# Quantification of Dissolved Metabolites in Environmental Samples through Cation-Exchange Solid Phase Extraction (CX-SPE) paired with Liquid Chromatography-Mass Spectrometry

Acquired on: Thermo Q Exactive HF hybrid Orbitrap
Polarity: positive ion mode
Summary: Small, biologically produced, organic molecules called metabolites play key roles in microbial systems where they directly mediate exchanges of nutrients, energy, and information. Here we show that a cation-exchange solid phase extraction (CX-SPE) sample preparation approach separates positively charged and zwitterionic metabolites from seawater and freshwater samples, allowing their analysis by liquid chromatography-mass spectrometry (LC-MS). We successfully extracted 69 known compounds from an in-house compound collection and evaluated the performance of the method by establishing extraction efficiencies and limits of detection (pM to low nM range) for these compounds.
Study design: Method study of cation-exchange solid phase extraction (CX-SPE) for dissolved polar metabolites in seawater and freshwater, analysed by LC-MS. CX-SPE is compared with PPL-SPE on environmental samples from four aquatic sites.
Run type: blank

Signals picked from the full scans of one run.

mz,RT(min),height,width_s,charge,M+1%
194.129,2.55,2.0e4,23,-,-
82.053,2.55,1.8e4,23,-,-
121.076,2.55,1.7e4,8,-,-
94.053,2.55,1.6e4,15,-,-
253.192,2.56,4.5e4,33,-,-
297.181,2.56,2.9e4,23,-,-
273.147,2.56,1.9e4,15,-,-
505.121,2.58,3.5e4,40,-,-
158.097,2.58,3.1e4,147,-,-
117.066,2.58,3.1e4,35,-,-
155.087,2.58,2.9e4,155,-,-
294.134,2.58,2.5e4,10,-,-
141.114,2.58,2.1e4,10,-,-
439.211,2.58,1.9e4,17,-,-
220.170,2.58,1.9e4,23,-,-
102.056,2.58,1.9e4,30,-,-
407.051,2.59,2.9e4,58,-,-
217.107,2.59,2.2e4,21,-,-
180.113,2.61,1.8e4,9,-,-
67.030,2.61,1.6e4,7,-,-
156.077,2.62,4.6e4,43,-,-
173.092,2.62,2.0e4,18,-,-
184.097,2.62,1.8e4,6,-,-
158.081,2.64,6.7e4,30,-,-
141.139,2.64,2.1e4,15,-,-
616.264,2.64,1.9e4,7,-,-
203.184,2.66,5.6e4,20,-,-
164.093,2.66,1.5e4,9,-,-
162.055,2.69,2.7e4,13,-,-
246.134,2.69,1.9e4,16,-,-
167.155,2.69,1.7e4,11,-,-
214.050,2.70,2.5e4,25,-,-
203.140,2.70,2.4e4,10,-,-
302.139,2.70,2.0e4,14,-,-
131.082,2.70,1.9e4,8,-,-
388.255,2.70,1.8e4,9,-,-
174.055,2.72,1.6e4,7,-,-
150.113,2.73,2.1e4,14,-,-
88.022,2.73,2.0e4,15,-,-
146.060,2.75,1.0e5,23,-,-
106.066,2.75,2.5e4,12,-,-
212.901,2.75,2.5e4,19,-,-
258.243,2.75,2.0e4,9,-,-
540.536,2.75,1.8e4,5,-,-
94.053,2.75,1.8e4,4,-,-
721.508,2.77,6.2e4,241,-,-
88.051,2.77,3.1e4,169,-,-
163.123,2.77,2.9e4,6,-,-
112.062,2.77,2.4e4,24,-,-
421.234,2.77,2.2e4,17,-,-
294.134,2.77,2.1e4,8,-,-
149.060,2.77,1.9e4,10,-,-
119.086,2.77,1.6e4,7,-,-
89.080,2.77,1.5e4,14,-,-
193.002,2.78,3.4e4,199,-,-
436.343,2.78,2.2e4,27,-,-
108.056,2.78,2.2e4,7,-,-
86.097,2.78,2.2e4,15,-,-
506.041,2.78,1.9e4,8,-,-
371.230,2.78,1.7e4,7,-,-
105.045,2.80,1.1e5,12,-,-
183.102,2.80,2.4e4,22,-,-
315.218,2.80,2.1e4,12,-,-
281.150,2.80,1.9e4,10,-,-
180.113,2.80,1.9e4,8,-,-
226.054,2.81,2.3e4,17,-,-
114.067,2.81,2.3e4,38,-,-
78.956,2.81,2.2e4,38,-,-
308.197,2.81,1.8e4,22,-,-
416.373,2.81,1.6e4,4,-,-
536.166,2.83,2.2e4,19,-,-
82.946,2.83,1.9e4,20,-,-
251.223,2.83,1.8e4,11,-,-
111.081,2.83,1.8e4,7,-,-
133.064,2.84,5.2e4,302,-,-
680.995,2.84,3.0e4,26,-,-
457.030,2.84,2.4e4,11,-,-
484.059,2.84,2.2e4,19,-,-
119.061,2.84,2.2e4,11,-,-
197.129,2.84,1.8e4,9,-,-
398.994,2.86,4.2e4,17,-,-
357.968,2.86,3.6e4,18,-,-
384.979,2.86,3.5e4,15,-,-
151.012,2.86,3.4e4,21,-,-
144.081,2.86,2.3e4,12,-,-
149.014,2.87,7.2e4,12,-,-
269.967,2.87,2.7e4,6,-,-
519.948,2.87,1.8e4,5,-,-
227.184,2.87,1.8e4,8,-,-
91.042,2.87,1.7e4,18,-,-
179.036,2.89,1.1e5,10,-,-
678.998,2.89,7.1e4,14,-,-
500.923,2.89,5.7e4,8,-,-
189.020,2.89,5.3e4,12,-,-
416.021,2.89,5.0e4,17,-,-
181.034,2.89,4.8e4,12,-,-
103.956,2.89,4.5e4,9,-,-
237.912,2.89,4.4e4,8,-,-
191.018,2.89,4.1e4,8,-,-
254.938,2.89,3.8e4,8,-,-
466.991,2.89,3.3e4,12,-,-
150.113,2.89,2.1e4,14,-,-
400.993,2.89,2.0e4,11,-,-
418.019,2.89,1.9e4,12,-,-
202.108,2.89,1.7e4,7,-,-
132.056,2.89,1.6e4,6,-,-
502.921,2.91,5.4e4,8,-,-
464.993,2.91,4.0e4,16,-,-
101.108,2.91,3.3e4,54,-,-
89.060,2.91,2.3e4,29,-,-
185.945,2.91,2.2e4,5,-,-
442.869,2.91,2.0e4,5,-,-
300.202,2.91,1.8e4,11,-,-
372.962,2.92,6.6e4,12,-,-
399.972,2.92,5.8e4,21,-,-
397.033,2.92,2.5e4,4,-,-
517.950,2.92,2.4e4,6,-,-
105.954,2.92,2.4e4,6,-,-
313.144,2.92,2.0e4,6,-,-
61.062,2.92,1.9e4,20,-,-
258.087,2.94,5.1e4,7,-,-
431.385,2.94,4.5e4,129,-,-
399.347,2.94,2.3e4,8,-,-
207.124,2.94,2.3e4,42,-,-
382.201,2.94,1.9e4,13,-,-
210.185,2.94,1.8e4,10,-,-
108.056,2.94,1.7e4,12,-,-
200.128,2.94,1.5e4,7,-,-
254.160,2.95,3.0e4,21,-,-
443.032,2.95,2.8e4,15,-,-
232.062,2.95,2.5e4,37,-,-
370.187,2.95,2.0e4,10,-,-
226.123,2.95,2.0e4,7,-,-
135.102,2.95,1.9e4,8,-,-
283.166,2.95,1.7e4,7,-,-
184.097,2.95,1.7e4,5,-,-
228.160,2.97,3.4e4,31,-,-
209.103,2.97,3.0e4,25,-,-
150.092,2.97,2.6e4,146,-,-
157.170,2.97,2.2e4,17,-,-
663.454,2.97,1.7e4,5,-,-
173.071,2.98,7.4e4,35,-,-
366.211,2.98,2.5e4,14,-,-
452.322,2.98,2.2e4,30,-,-
256.264,2.98,1.9e4,7,-,-
227.307,2.98,1.9e4,11,-,-
315.218,2.98,1.8e4,17,-,-
67.030,3.01,1.9e4,12,-,-
103.095,3.01,1.8e4,11,-,-
540.536,3.03,2.4e4,30,-,-
167.155,3.03,2.0e4,12,-,-
230.118,3.03,1.9e4,10,-,-
101.060,3.03,1.8e4,9,-,-
152.118,3.03,1.5e4,8,-,-
79.042,3.05,3.6e4,56,-,-
245.079,3.05,1.8e4,6,-,-
124.112,3.05,1.7e4,7,-,-
182.191,3.05,1.5e4,10,-,-
117.066,3.06,2.8e4,36,-,-
190.098,3.06,2.6e4,35,-,-
141.114,3.06,2.4e4,16,-,-
182.118,3.06,2.0e4,21,-,-
209.129,3.06,2.0e4,7,-,-
194.129,3.06,1.9e4,11,-,-
224.092,3.06,1.8e4,11,-,-
406.057,3.06,1.8e4,26,-,-
590.064,3.06,1.7e4,8,-,-
354.337,3.06,1.6e4,6,-,-
680.481,3.09,2.6e4,96,-,-
406.204,3.09,2.3e4,32,-,-
280.170,3.09,2.0e4,18,-,-
225.123,3.09,2.0e4,7,-,-
277.155,3.09,1.9e4,7,-,-
493.327,3.09,1.6e4,6,-,-
168.096,3.11,2.5e4,22,-,-
167.082,3.11,2.4e4,41,-,-
110.080,3.11,2.3e4,40,-,-
355.103,3.11,2.2e4,22,-,-
410.184,3.11,2.2e4,9,-,-
170.097,3.11,1.9e4,8,-,-
175.040,3.12,8.8e4,15,-,-
120.056,3.12,6.8e4,18,-,-
131.076,3.12,6.2e4,11,-,-
224.100,3.12,2.4e4,36,-,-
94.053,3.12,2.1e4,19,-,-
183.102,3.12,1.9e4,14,-,-
318.301,3.12,1.9e4,9,-,-
148.097,3.14,2.8e4,37,-,-
131.090,3.14,2.5e4,32,-,-
226.122,3.16,2.3e4,21,-,-
550.710,3.16,2.2e4,12,-,-
149.060,3.17,1.9e4,23,-,-
168.102,3.17,1.9e4,17,-,-
212.901,3.19,3.2e4,7,-,-
211.294,3.19,3.0e4,22,-,-
216.067,3.19,2.9e4,22,-,-
252.138,3.19,2.4e4,20,-,-
251.223,3.19,2.3e4,14,-,-
174.055,3.19,2.2e4,11,-,-
316.176,3.19,2.2e4,34,-,-
